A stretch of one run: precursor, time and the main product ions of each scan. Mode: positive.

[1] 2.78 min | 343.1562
above 70% of base peak: 163.0762 | 30-70%: 105.0341 | 10-30%: 84.0810 / 102.9453 / 106.0382 / 125.0639 / 139.0086 / 145.0506 / 164.0767 / 172.0474 / 193.1420 / 318.0345 / 332.2168 | below 10%: 183.0578 / 197.0312 / 214.9893 / 291.1914 / 301.0673 / 309.8878 / 326.2319 / 327.0417 / 330.2284

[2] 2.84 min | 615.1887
above 70% of base peak: 337.1061 | 10-30%: 301.0739 / 338.1086 | below 10%: 228.9160 / 339.1077

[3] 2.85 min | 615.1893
above 70% of base peak: 337.1063 | 10-30%: 301.0766 / 338.1080 | below 10%: 279.0980 / 303.0735 / 613.3410

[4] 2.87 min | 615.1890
above 70% of base peak: 337.1064 | 10-30%: 301.0730 / 338.1118 | below 10%: 105.0360 / 153.8711 / 155.0003 / 156.0118 / 170.0085 / 204.8978 / 246.9319 / 294.9762 / 301.0419 / 302.0445 / 336.1108 / 350.4344 / 353.0588 / 385.9379 / 402.9272 / 480.9916 / 515.0464 / 548.9438 / 613.3252

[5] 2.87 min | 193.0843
above 70% of base peak: 193.0867 | 10-30%: 96.0526 / 110.0720 / 132.0444 / 135.0464 / 144.9998 / 149.0848 / 151.9434 / 160.9723 / 168.9548 / 175.0509 / 177.1059 | below 10%: 82.9350 / 100.9874 / 109.9232 / 134.9929 / 135.1063 / 138.0622 / 148.9761 / 164.9837 / 181.0505 / 183.0194

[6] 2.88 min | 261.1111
above 70% of base peak: 261.1090 | 10-30%: 113.9648 / 121.0652 / 148.9909 / 154.9791 / 174.9749 / 207.1411 / 209.0385 / 217.0592 / 237.1311 | below 10%: 136.9865 / 151.0062 / 165.0923 / 173.0544 / 181.0028 / 191.0280 / 194.9879 / 195.0138 / 207.1037 / 214.0580 / 230.0188 / 242.0932

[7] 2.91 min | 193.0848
above 70% of base peak: 193.0857 | 10-30%: 135.0446 | below 10%: 98.9689 / 99.0015 / 119.0166 / 131.0848 / 135.0135 / 135.0777 / 156.8961 / 157.0527 / 168.9412 / 169.9609 / 175.1196

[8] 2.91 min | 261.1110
above 70% of base peak: 261.1117 | 10-30%: 123.1201 / 132.0957 | below 10%: 77.0328 / 90.0578 / 96.0669 / 102.0958 / 105.0336 / 121.1031 / 156.0390 / 158.0721 / 168.9754 / 175.0140 / 176.9547 / 185.9455 / 198.1873 / 215.0538 / 218.0141 / 227.0771 / 237.0271 / 237.0693 / 238.0212

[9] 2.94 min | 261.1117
above 70% of base peak: 261.1107 | 10-30%: 209.1651 | below 10%: 99.0436 / 102.0928 / 127.1152 / 130.9303 / 132.0293 / 147.0166 / 166.0883 / 170.9912 / 182.0730 / 183.0962 / 204.0607 / 209.0344 / 213.0416 / 215.0216 / 219.9752 / 227.1663 / 239.1107 / 243.1321 / 244.1616 / 257.9810

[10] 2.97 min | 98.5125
above 70% of base peak: 96.0102 | 30-70%: 87.0044 | 10-30%: 77.9997 | below 10%: 83.0499 / 86.0039

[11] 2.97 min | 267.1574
above 70% of base peak: 267.1566 | 10-30%: 169.0503 / 179.9476 / 206.9946 | below 10%: 79.0554 / 95.0883 / 111.1155 / 130.9996 / 136.9547 / 142.0175 / 149.0113 / 151.0737 / 155.0295 / 167.1045 / 170.0432 / 179.0823 / 185.0230 / 204.0499 / 206.0887 / 209.0546 / 249.1049 / 255.7973

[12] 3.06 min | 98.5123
above 70% of base peak: 96.0102 | 30-70%: 76.0189 / 87.0042 / 94.0303 | 10-30%: 79.0185 / 88.0240 / 97.0084 | below 10%: 87.1196

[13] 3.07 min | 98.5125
above 70% of base peak: 87.0041 / 96.0086 | 30-70%: 78.0004 | 10-30%: 81.9354 / 88.0034 / 88.9487 / 94.0267

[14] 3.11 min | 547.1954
above 70% of base peak: 337.1071 | 10-30%: 233.0805 / 338.1099 | below 10%: 120.9988 / 149.0145 / 203.9646 / 204.9248 / 246.8801 / 287.0630 / 294.9999 / 305.0788 / 337.0259 / 338.0358 / 338.2766 / 351.0245 / 371.9599 / 440.8290 / 451.9904 / 488.0078 / 507.9994 / 526.5088 / 527.5172

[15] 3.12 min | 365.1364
above 70% of base peak: 365.1404 | below 10%: 77.0389 / 105.0346 / 155.1119 / 176.8965 / 187.0197 / 187.9913 / 190.8856 / 202.9526 / 203.0921 / 217.0873 / 219.1032 / 220.0912 / 223.0404 / 231.1545 / 235.0905 / 243.1001 / 261.0609 / 274.0927 / 282.0587 / 303.8478 / 324.9863

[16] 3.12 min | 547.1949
above 70% of base peak: 337.1092 | 10-30%: 233.0809 / 338.1105 | below 10%: 115.9606 / 131.0087 / 133.9699 / 149.0597 / 164.0057 / 229.9202 / 234.0842 / 238.9530 / 256.0056 / 337.0319 / 339.0420 / 339.9171 / 343.1819 / 350.3237 / 504.1463 / 509.4884 / 516.4954 / 526.4968 / 527.0087

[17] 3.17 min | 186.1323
above 70% of base peak: 181.1279 | 30-70%: 116.9759 / 127.0931 / 145.1058 / 163.1176 | 10-30%: 75.0245 / 84.9595 / 93.0372 / 97.0650 / 99.0643 / 119.0083 / 141.9532 / 143.9956 / 144.9909 / 150.0969 / 153.0236 / 153.9875 / 161.0958 / 164.1001 / 165.1207 / 181.0422 / 182.1217

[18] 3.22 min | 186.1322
above 70% of base peak: 163.1154 | 10-30%: 77.0035 / 114.9550 / 118.9643 / 127.0963 / 129.0015 / 137.0562 / 145.1071 / 146.9820 / 164.1138 / 165.1127 / 169.0848 / 170.1087 | below 10%: 97.9697 / 106.0368 / 114.0893 / 117.9781 / 125.9851 / 129.1107 / 131.0009 / 145.9786 / 169.0688

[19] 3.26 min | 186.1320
above 70% of base peak: 163.1148 | 30-70%: 84.9592 | 10-30%: 75.0244 / 115.0090 / 117.0562 / 138.9782 / 145.1051 / 153.0223 / 161.9688 / 164.1134 / 177.0202 / 181.1272 | below 10%: 79.0196 / 115.9662 / 116.9714 / 117.9803 / 125.9855 / 131.9725 / 162.9741 / 163.0282 / 165.1149 / 170.0001

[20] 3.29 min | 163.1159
above 70% of base peak: 163.1175 | 30-70%: 105.0348 | 10-30%: 77.0408 / 111.0444 / 126.9851 / 127.0929 / 137.0601 / 145.1003 | below 10%: 75.0271 / 99.0547 / 106.0395 / 110.0407 / 119.0462 / 134.9807 / 143.0064 / 146.0661 / 146.1046 / 151.9767

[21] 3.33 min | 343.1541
above 70% of base peak: 105.0336 / 163.0760 | 30-70%: 164.0814 | 10-30%: 86.0954 / 115.0368 / 122.9937 / 128.9451 / 132.9829 / 148.9065 / 153.0230 / 154.0815 / 182.9496 / 195.0664 / 226.1220 / 271.0925 / 272.0758 / 309.1869 / 323.0840 / 326.2628 | below 10%: 80.9501 / 243.9954 / 341.2717

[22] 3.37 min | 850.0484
above 70% of base peak: 808.0060 | 10-30%: 227.9269 / 319.9336 / 543.9521 / 675.9926 / 809.0132 | below 10%: 115.0528 / 136.0764 / 154.9977 / 161.0352 / 172.1134 / 245.9456 / 307.1182 / 320.9425 / 332.0691 / 343.1897 / 499.0400 / 560.0158 / 563.9623 / 638.8867 / 693.8080 / 807.8060

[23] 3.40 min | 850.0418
above 70% of base peak: 807.9988 | 30-70%: 675.9755 | 10-30%: 808.9988 | below 10%: 148.9635 / 164.9631 / 175.9836 / 185.9472 / 226.9222 / 227.9291 / 236.9610 / 243.9396 / 245.9340 / 272.1502 / 295.0492 / 297.9297 / 316.9048 / 331.0040 / 468.0814 / 621.9628 / 676.9659 / 807.7708 / 838.4700

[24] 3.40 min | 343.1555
above 70% of base peak: 163.0750 | 30-70%: 105.0333 | 10-30%: 86.0962 / 164.0790 | below 10%: 83.0506 / 98.9747 / 118.8775 / 131.0022 / 147.0001 / 165.0710 / 174.9528 / 187.0202 / 215.0219 / 255.0889 / 259.0924 / 265.0733 / 268.0545 / 269.0331 / 273.1845 / 280.0402 / 282.1607 / 283.0255

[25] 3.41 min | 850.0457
above 70% of base peak: 808.0031 | 10-30%: 245.9377 / 675.9686 / 808.9971 | below 10%: 164.9596 / 167.9393 / 207.9492 / 212.9117 / 228.9108 / 243.9552 / 246.9243 / 248.9137 / 256.9770 / 319.9295 / 349.1193 / 393.0285 / 446.9398 / 529.9761 / 551.6910 / 696.0018 / 810.0079 / 850.0428

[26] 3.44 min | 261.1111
above 70% of base peak: 261.1127 | 10-30%: 200.0965 | below 10%: 93.0722 / 95.0463 / 105.0427 / 111.0830 / 117.9441 / 131.0067 / 141.9648 / 149.0075 / 167.0582 / 182.0882 / 185.9970 / 199.0953 / 205.0102 / 209.0359 / 209.1180 / 223.0479 / 224.0560 / 225.0063 / 227.9438 / 251.8404

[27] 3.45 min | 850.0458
above 70% of base peak: 808.0009 | 10-30%: 227.9313 / 245.9375 / 248.9172 / 543.9772 / 675.9791 / 850.0400 | below 10%: 150.0966 / 151.0060 / 163.0724 / 207.9677 / 243.9406 / 288.9193 / 319.9355 / 352.7878 / 480.0035 / 529.9569 / 563.9833 / 585.8302 / 676.9862 / 686.0616 / 808.9955

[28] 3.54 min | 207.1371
above 70% of base peak: 207.1362 | 10-30%: 178.0154 / 180.0912 | below 10%: 83.0834 / 84.9612 / 86.9774 / 93.0695 / 98.9880 / 105.0316 / 112.9886 / 113.9610 / 118.9993 / 119.1073 / 149.0139 / 162.0088 / 165.1113 / 167.0279 / 178.9934 / 184.9957 / 186.9894 / 189.0425

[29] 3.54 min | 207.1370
above 70% of base peak: 207.1371 | 10-30%: 105.0341 / 184.9922 / 193.9895 | below 10%: 98.9719 / 99.9308 / 113.9887 / 117.0666 / 125.9878 / 126.9971 / 134.0398 / 143.9955 / 146.9998 / 156.9829 / 160.9874 / 166.9783 / 167.9561 / 181.0689 / 182.9857 / 204.0820

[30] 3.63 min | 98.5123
above 70% of base peak: 87.0039 / 96.0092 | 30-70%: 94.0272 | 10-30%: 82.9969 / 85.0257 / 88.0253 | below 10%: 88.9556

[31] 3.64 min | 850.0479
above 70% of base peak: 807.9988 | 30-70%: 809.0047 | 10-30%: 227.9282 / 299.9305 / 675.9662 / 676.0089 / 850.0388 | below 10%: 126.9736 / 185.9490 / 216.9582 / 222.9534 / 232.9263 / 245.9457 / 254.9669 / 272.1514 / 319.9269 / 344.0449 / 371.9971 / 543.9609 / 640.8915 / 762.8181 / 770.9792

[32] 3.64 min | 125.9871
above 70% of base peak: 84.9604 | 10-30%: 82.0588 / 105.0198 / 110.9767 / 113.0327 / 115.9965 | below 10%: 88.9328 / 109.0298 / 116.9727

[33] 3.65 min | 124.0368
above 70% of base peak: 124.0399 | 10-30%: 80.0525 / 84.9558 / 96.0012 / 100.0308 / 109.9452 | below 10%: 105.0302

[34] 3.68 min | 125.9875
above 70% of base peak: 84.9596 | 10-30%: 82.0658 / 100.9914 / 101.0315 / 110.9737 / 113.0272 | below 10%: 85.9361 / 108.0462 / 110.0606 / 112.9905

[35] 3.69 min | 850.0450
above 70% of base peak: 808.0034 | 10-30%: 319.9345 / 675.9813 / 809.0065 / 850.0469 | below 10%: 154.9961 / 182.9653 / 225.1450 / 246.9307 / 272.9741 / 288.0161 / 314.9782 / 348.9734 / 372.1660 / 395.2448 / 429.9028 / 451.9417 / 494.7999 / 536.3266 / 586.8906 / 722.7592 / 846.6976

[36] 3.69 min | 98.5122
above 70% of base peak: 87.0041 | 30-70%: 96.0103 | 10-30%: 77.9995 / 80.0142 / 82.9967 / 86.0162 / 90.9490 / 94.0259 / 97.0121 | below 10%: 88.9721 / 96.0916

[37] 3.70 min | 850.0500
above 70% of base peak: 808.0051 | 10-30%: 156.9654 / 248.9107 / 276.9147 / 675.9869 / 693.9888 / 809.0034 / 810.0102 | below 10%: 175.9893 / 185.9470 / 246.9236 / 315.9548 / 334.0426 / 337.9998 / 358.9380 / 385.8755 / 665.8986 / 691.7362 / 716.8852 / 741.9838 / 811.0007 / 850.0496

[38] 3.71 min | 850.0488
above 70% of base peak: 808.0044 | 10-30%: 173.9998 / 175.9877 / 245.9345 / 248.9172 / 518.8452 / 543.9560 / 554.8340 / 583.9681 / 675.9886 / 809.0095 | below 10%: 188.9611 / 228.8271 / 272.9121 / 364.8943 / 392.3799 / 395.8760 / 431.9525 / 484.0077 / 516.2836 / 582.9874 / 593.9806

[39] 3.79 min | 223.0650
above 70% of base peak: 223.0682 | 30-70%: 164.9869 / 191.0004 / 192.0025 / 207.0344 / 209.0120 | 10-30%: 135.0285 / 147.0013 / 147.0779 / 150.9714 / 151.0248 / 159.9704 / 162.9796 / 169.0316 / 171.0165 / 192.9957 / 196.9801 / 197.9762 / 208.0348 / 210.0133 / 213.0849 / 219.0813

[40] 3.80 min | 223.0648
above 70% of base peak: 223.0643 | 30-70%: 191.0007 / 196.9725 / 207.0363 / 209.0101 | 10-30%: 106.0344 / 118.9964 / 120.0802 / 127.0449 / 137.0074 / 144.1219 / 165.0789 / 177.0948 / 182.9528 / 189.0339 / 192.0047 / 193.0135 / 201.1817 / 208.0359 / 208.9561 / 210.9975 / 212.0024

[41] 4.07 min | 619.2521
above 70% of base peak: 409.1628 | 30-70%: 410.1685 | 10-30%: 80.9475 / 149.9515 / 227.9268 / 243.9405 / 247.9350 / 285.9540 / 353.9608 | below 10%: 170.0726 / 191.9555 / 225.0343 / 245.1292 / 274.9381 / 289.9553 / 303.9529 / 331.9653 / 391.9754 / 393.9705 / 475.9941 / 525.2841 / 540.0120

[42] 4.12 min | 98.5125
above 70% of base peak: 96.0106 | 30-70%: 87.0030 | 10-30%: 76.0177 / 77.0127 / 77.9972 / 80.0490 / 82.9968 / 85.0259 / 88.0246 / 90.0079 / 96.0937

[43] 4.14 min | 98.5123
above 70% of base peak: 87.0047 | 30-70%: 96.0084 | 10-30%: 77.9995 / 82.9958 / 88.0046

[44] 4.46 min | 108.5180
above 70% of base peak: 87.0042 | 10-30%: 85.0225 / 90.9028 / 96.0097 / 103.1170

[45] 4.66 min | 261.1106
above 70% of base peak: 261.1145 | 10-30%: 81.0218 / 84.9551 / 99.0729 / 139.9855 / 149.0115 / 154.9436 / 155.0901 / 185.1127 / 186.9235 / 205.0502 / 217.0311 / 238.9839 | below 10%: 95.0831 / 145.0961 / 167.1476 / 197.0021 / 201.9904 / 203.0618 / 212.9930 / 237.9310

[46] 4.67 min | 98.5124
above 70% of base peak: 87.0039 / 96.0110 | 10-30%: 76.0173 / 79.0169 | below 10%: 77.9841 / 97.0083

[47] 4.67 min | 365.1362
above 70% of base peak: 365.1411 | 10-30%: 135.0053 / 148.9953 / 240.9987 / 278.9572 / 363.1794 | below 10%: 105.0359 / 123.0401 / 128.9815 / 160.9890 / 164.9933 / 187.9542 / 205.0385 / 257.1362 / 267.1368 / 322.8112 / 324.0857 / 327.8096 / 339.0004 / 339.7082 / 339.9865 / 363.0449

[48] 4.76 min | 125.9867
above 70% of base peak: 84.9597 | 10-30%: 81.0692 / 82.0661 / 84.0829 / 101.9494 / 103.9730 / 110.9758 / 117.9639 / 123.0300

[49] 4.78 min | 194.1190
above 70% of base peak: 194.1204 | 30-70%: 105.0376 | 10-30%: 83.0204 / 87.0794 / 94.9412 / 127.9732 / 133.0867 / 133.9297 / 135.0070 / 152.9347 / 153.9388 / 156.0006 / 160.0184 / 167.0675 / 177.0301 | below 10%: 76.9128 / 109.9582 / 126.9730 / 157.2055 / 158.9315 / 168.9459 / 182.9748

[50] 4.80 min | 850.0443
above 70% of base peak: 808.0002 | 10-30%: 675.9747 / 809.0067 | below 10%: 136.0790 / 154.9999 / 156.0421 / 165.9690 / 184.9400 / 236.9611 / 246.9201 / 248.9232 / 250.9475 / 284.0523 / 319.9357 / 359.9460 / 433.8820 / 449.9827 / 452.9489 / 583.9749 / 606.9286 / 679.0782 / 807.9174

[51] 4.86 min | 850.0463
above 70% of base peak: 808.0043 | 30-70%: 809.0026 | 10-30%: 80.9487 / 87.0530 / 102.9761 / 132.9816 / 140.9883 / 155.9803 / 213.0062 / 227.9258 / 228.9133 / 254.9690 / 274.8421 / 328.9660 / 371.8722 / 433.0562 / 447.2236 / 505.0671 / 543.9521 / 675.9745 / 676.0146 / 693.9756

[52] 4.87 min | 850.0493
above 70% of base peak: 807.9988 | 10-30%: 175.9887 / 182.9663 / 225.9270 / 357.2444 / 675.9891 / 809.0093 | below 10%: 80.9511 / 165.9450 / 165.9653 / 208.9752 / 212.9191 / 229.9244 / 245.9435 / 315.9499 / 324.8891 / 365.1390 / 395.9374 / 422.9052 / 543.9709 / 572.7049 / 579.9438

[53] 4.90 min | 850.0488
above 70% of base peak: 808.0005 | 10-30%: 245.9386 / 248.9189 / 299.9304 / 451.9621 / 563.9635 / 637.0067 / 675.9930 / 693.9902 / 850.0417 | below 10%: 151.0825 / 187.0254 / 193.9993 / 217.9973 / 243.9394 / 336.9296 / 337.9442 / 360.2147 / 410.8824 / 487.2189 / 609.0483 / 808.9901

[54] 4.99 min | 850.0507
above 70% of base peak: 808.0018 | 10-30%: 212.9187 / 228.9143 / 245.9341 / 247.9333 / 257.9360 / 258.9619 / 359.9613 / 361.9444 / 670.8803 / 809.0051 | below 10%: 145.0563 / 157.9907 / 245.0132 / 269.0214 / 320.9191 / 339.9123 / 498.9430 / 616.5009 / 641.1379 / 745.4645 / 753.5239

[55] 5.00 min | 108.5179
above 70% of base peak: 87.0047 / 96.0093 | 10-30%: 99.0150 | below 10%: 77.9977 / 86.0088 / 90.9033 / 96.1312 / 105.0167

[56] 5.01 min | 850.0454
above 70% of base peak: 808.0018 | 10-30%: 153.9886 / 227.9256 / 245.9350 / 286.8825 / 291.9477 / 319.9312 / 348.8985 / 350.9727 / 388.6614 / 455.1808 / 563.9534 / 658.5118 / 661.0470 / 675.9966 / 850.0568 | below 10%: 133.9748 / 191.9670 / 197.0153 / 289.9280 / 292.9356 / 369.9498

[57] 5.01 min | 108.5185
above 70% of base peak: 87.0044 | 10-30%: 77.9998 / 86.0082 / 95.0127 / 96.0099 / 97.9275 / 98.0144 | below 10%: 94.0216 / 96.0769 / 97.0235

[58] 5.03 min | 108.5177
above 70% of base peak: 87.0043 | 10-30%: 78.0447 / 79.0176 / 95.0124 / 96.0095 / 99.0127 / 105.0141 / 105.0382 | below 10%: 80.0566

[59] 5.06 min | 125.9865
above 70% of base peak: 84.9593 | 10-30%: 83.0471 / 85.0384 / 85.9490 / 115.9657 / 125.9881 | below 10%: 118.9678

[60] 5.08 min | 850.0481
above 70% of base peak: 808.0097 | 10-30%: 151.9939 / 210.9256 / 245.9373 / 413.9293 / 563.9562 / 675.9789 / 807.8812 / 808.9934 / 850.0571 | below 10%: 114.9625 / 116.9143 / 155.9766 / 192.9600 / 203.0917 / 297.9408 / 312.8183 / 325.8729 / 682.9081 / 727.1145 / 752.8152 / 810.0120

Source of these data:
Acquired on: maXis
This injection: run type: blank
Dataset: CMI - UVA Fecal Metabolomics 10.11.2018
